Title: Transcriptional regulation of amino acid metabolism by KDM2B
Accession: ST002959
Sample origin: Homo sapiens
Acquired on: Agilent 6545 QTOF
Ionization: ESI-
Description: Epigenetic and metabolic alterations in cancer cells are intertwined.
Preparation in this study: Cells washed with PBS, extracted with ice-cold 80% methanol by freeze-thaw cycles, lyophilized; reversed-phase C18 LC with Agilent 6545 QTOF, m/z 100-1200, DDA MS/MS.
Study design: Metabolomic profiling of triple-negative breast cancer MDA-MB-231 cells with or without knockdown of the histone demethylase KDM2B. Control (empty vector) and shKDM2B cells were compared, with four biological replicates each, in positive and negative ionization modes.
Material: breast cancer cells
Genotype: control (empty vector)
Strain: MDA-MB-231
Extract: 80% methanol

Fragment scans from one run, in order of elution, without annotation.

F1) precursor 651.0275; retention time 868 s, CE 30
large (20-100%):
426.9842, 446.9807, 466.9873, 487.0064, 507.0113
medium (5-20%):
401.3069, 416.9953, 479.5496, 530.9918, 551.0031, 591.0014, 611.0102

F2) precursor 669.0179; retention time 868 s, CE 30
large (20-100%):
445.0094, 447.0017, 454.9957, 461.0107, 464.9791, 484.9763, 504.9928, 524.9965, 545.0044, 579.7315, 609.0098, 649.0268, 669.0184
medium (5-20%):
442.2531

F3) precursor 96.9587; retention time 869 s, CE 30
large (20-100%):
78.9574, 96.9584
small (0-5%):
72.9491, 79.9557

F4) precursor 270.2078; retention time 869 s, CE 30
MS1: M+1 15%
large (20-100%):
253.1809, 270.2071
medium (5-20%):
209.1910
small (0-5%):
186.9970, 210.1934, 226.2153, 231.0049, 250.0015, 250.9943, 252.1978, 254.1851, 256.8777

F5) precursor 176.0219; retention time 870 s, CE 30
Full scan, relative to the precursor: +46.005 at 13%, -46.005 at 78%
large (20-100%):
146.9609
medium (5-20%):
92.9946, 113.0008, 118.9648, 130.0164, 131.0137, 154.9915, 160.9758, 176.0207
small (0-5%):
50.0193, 87.0044, 130.8418, 147.9630

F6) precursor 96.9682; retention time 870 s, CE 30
large (20-100%):
78.9574
small (0-5%):
50.6938, 67.5961, 79.6595, 79.9557, 81.2800, 91.6227, 94.6496

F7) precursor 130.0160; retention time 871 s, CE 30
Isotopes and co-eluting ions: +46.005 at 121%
large (20-100%):
61.9927, 64.1229, 72.9520, 95.3831, 100.1930, 109.2579

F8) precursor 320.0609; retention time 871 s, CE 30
large (20-100%):
130.0167, 131.0123, 173.0270, 174.0244, 175.0190, 188.0404, 189.0361, 254.9865, 276.0550, 288.0339, 298.9918, 301.0521, 302.0507, 303.0438
medium (5-20%):
144.0314, 145.0285, 214.9913, 232.9824, 244.0257, 245.0231, 258.0415, 260.9957, 277.0496, 278.9842, 287.0396, 289.0334

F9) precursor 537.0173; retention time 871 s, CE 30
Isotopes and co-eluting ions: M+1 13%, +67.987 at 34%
large (20-100%):
352.9815, 372.9919, 392.9974, 456.9907
medium (5-20%):
70.9085, 72.9514, 144.9755, 390.9804, 412.9940, 414.9193, 436.9813, 438.5276

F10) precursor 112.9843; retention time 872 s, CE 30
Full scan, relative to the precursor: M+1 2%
large (20-100%):
68.9944
small (0-5%):
71.4978, 71.7669, 108.8345, 109.7023, 112.9848

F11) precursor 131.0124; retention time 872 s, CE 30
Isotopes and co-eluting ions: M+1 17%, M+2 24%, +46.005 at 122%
large (20-100%):
70.2237, 131.0123
medium (5-20%):
51.5726, 62.7392

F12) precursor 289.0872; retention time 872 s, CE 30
large (20-100%):
289.0892
medium (5-20%):
130.0167, 131.0125, 144.0316, 145.0283, 228.9910
small (0-5%):
56.0828, 57.9993, 61.9362, 72.9473, 123.8524, 129.0199, 143.0348, 158.0466, 159.0065, 204.9881, 240.9918, 243.0308, 244.0293, 245.0667, 246.0632, 248.9967, 269.0062

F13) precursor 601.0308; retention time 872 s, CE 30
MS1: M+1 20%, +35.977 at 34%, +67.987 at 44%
large (20-100%):
376.9809, 390.9804, 396.9891, 416.9953, 420.9731, 436.9986, 480.9972
medium (5-20%):
215.9814, 500.9910, 547.3896

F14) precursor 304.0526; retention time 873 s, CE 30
large (20-100%):
173.0269, 174.0222, 175.0199, 286.0413, 287.0390
medium (5-20%):
70.0038, 129.0199, 130.0167, 131.0123, 145.0285, 172.0296, 185.0597, 216.9904, 218.0311, 243.0308, 244.0293, 244.9830, 258.0454, 261.0440, 262.0386, 264.9883, 282.9825, 284.9979
small (0-5%):
90.9641, 109.1421, 144.0314, 257.0457

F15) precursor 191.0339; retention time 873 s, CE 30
large (20-100%):
58.9932, 102.9472, 146.9372
medium (5-20%):
105.0158, 130.0167, 170.9857
small (0-5%):
53.9093, 57.9968, 72.9798, 87.9238, 103.9190, 111.0075, 127.0168, 129.0199, 131.0123, 139.1456, 142.9910, 145.0103, 147.9409, 154.1494, 174.0221

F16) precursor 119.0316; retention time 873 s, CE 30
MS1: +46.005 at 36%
large (20-100%):
61.9857, 71.3341, 86.6866, 93.7116

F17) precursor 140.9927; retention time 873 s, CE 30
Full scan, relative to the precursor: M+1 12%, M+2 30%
large (20-100%):
53.0150, 66.0674, 126.8500, 129.8762

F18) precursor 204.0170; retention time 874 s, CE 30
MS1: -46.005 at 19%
large (20-100%):
130.0167, 131.0123, 158.0108, 159.0083
medium (5-20%):
157.0151
small (0-5%):
70.0410, 129.0199, 160.0263, 161.0226, 174.0249, 204.0173

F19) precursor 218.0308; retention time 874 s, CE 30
large (20-100%):
218.0311
medium (5-20%):
87.0051, 172.0274, 173.0244
small (0-5%):
69.9660, 86.0085, 131.0123, 144.0314, 145.0285, 171.0303, 199.0223, 200.0191, 201.0159

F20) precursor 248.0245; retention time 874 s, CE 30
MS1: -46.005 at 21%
large (20-100%):
174.0221, 175.0190, 202.0197, 203.0147, 217.0333, 218.0310, 219.0267
medium (5-20%):
89.0042, 102.0036, 103.0007, 117.0162, 130.0151, 131.0123, 156.0123, 173.0270, 183.9993, 201.0222, 209.0018, 220.0305, 221.0267, 226.9918, 228.9908, 231.0516
small (0-5%):
87.0052, 112.9848, 115.0190, 116.0200, 188.9969

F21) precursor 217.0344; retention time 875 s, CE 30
large (20-100%):
217.0329
medium (5-20%):
86.0085, 87.0051, 172.0275
small (0-5%):
53.0059, 85.0132, 143.0348, 144.0318, 171.0305, 174.0243, 186.8007, 199.0223, 200.0200

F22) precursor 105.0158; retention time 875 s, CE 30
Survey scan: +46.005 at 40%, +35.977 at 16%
large (20-100%):
53.2056, 56.5039, 60.5279, 72.9922, 82.3433, 99.6643

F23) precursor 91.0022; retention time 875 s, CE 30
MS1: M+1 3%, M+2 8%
large (20-100%):
50.5731, 52.8546, 70.9828, 72.4201, 75.5202

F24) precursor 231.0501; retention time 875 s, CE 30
large (20-100%):
231.0515
medium (5-20%):
86.0086, 87.0052
small (0-5%):
96.0359, 100.0239, 101.0209, 102.0036, 115.9194, 131.0109, 143.9511, 144.9225, 171.0069, 182.9855, 190.9940, 200.0194, 210.9993, 213.0373

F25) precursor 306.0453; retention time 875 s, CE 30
large (20-100%):
131.0123, 174.0242, 175.0193, 261.0917, 287.0394, 288.0338, 289.0330
medium (5-20%):
130.0150, 173.0273, 185.0598, 244.0288, 245.0231, 262.0376, 263.0346, 266.9867
small (0-5%):
62.9731, 71.9651, 145.0285, 147.0776, 147.8539, 186.0643, 216.9874, 218.0311, 220.9861, 243.0308, 259.0747, 264.9883

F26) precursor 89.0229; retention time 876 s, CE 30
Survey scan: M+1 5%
large (20-100%):
89.0232
medium (5-20%):
59.0125, 66.0618, 79.3770

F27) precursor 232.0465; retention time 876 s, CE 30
large (20-100%):
232.0474
medium (5-20%):
87.0051
small (0-5%):
86.0086, 99.9243, 100.0248, 101.0210, 102.0038, 102.9997, 107.9663, 115.9193, 131.0123, 155.0721, 164.9957, 166.9917, 187.0431, 200.0194, 204.9909, 214.0376

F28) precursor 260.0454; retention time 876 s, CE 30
large (20-100%):
129.0198, 130.0166, 131.0123, 217.0357
medium (5-20%):
216.0384, 218.0307, 242.0349, 243.0305, 260.0466
small (0-5%):
128.0234, 154.9915, 174.9971, 184.0513, 240.9882, 257.0614

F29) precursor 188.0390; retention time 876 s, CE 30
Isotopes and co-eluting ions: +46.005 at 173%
large (20-100%):
57.9968, 58.9931, 99.9243, 100.9519, 125.0959, 144.9424
medium (5-20%):
112.0599

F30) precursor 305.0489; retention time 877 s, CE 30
large (20-100%):
173.0267, 174.0241, 175.0190, 261.0910, 287.0392, 288.0337
medium (5-20%):
130.0164, 131.0121, 185.0602, 243.0308, 244.0293, 244.9867, 262.0387, 264.9924, 286.0409
small (0-5%):
71.9860, 129.0199, 144.0314, 145.0285, 154.9915, 181.0084, 201.0159, 216.9874, 218.0311, 220.9830, 258.0415, 259.0786, 284.9933
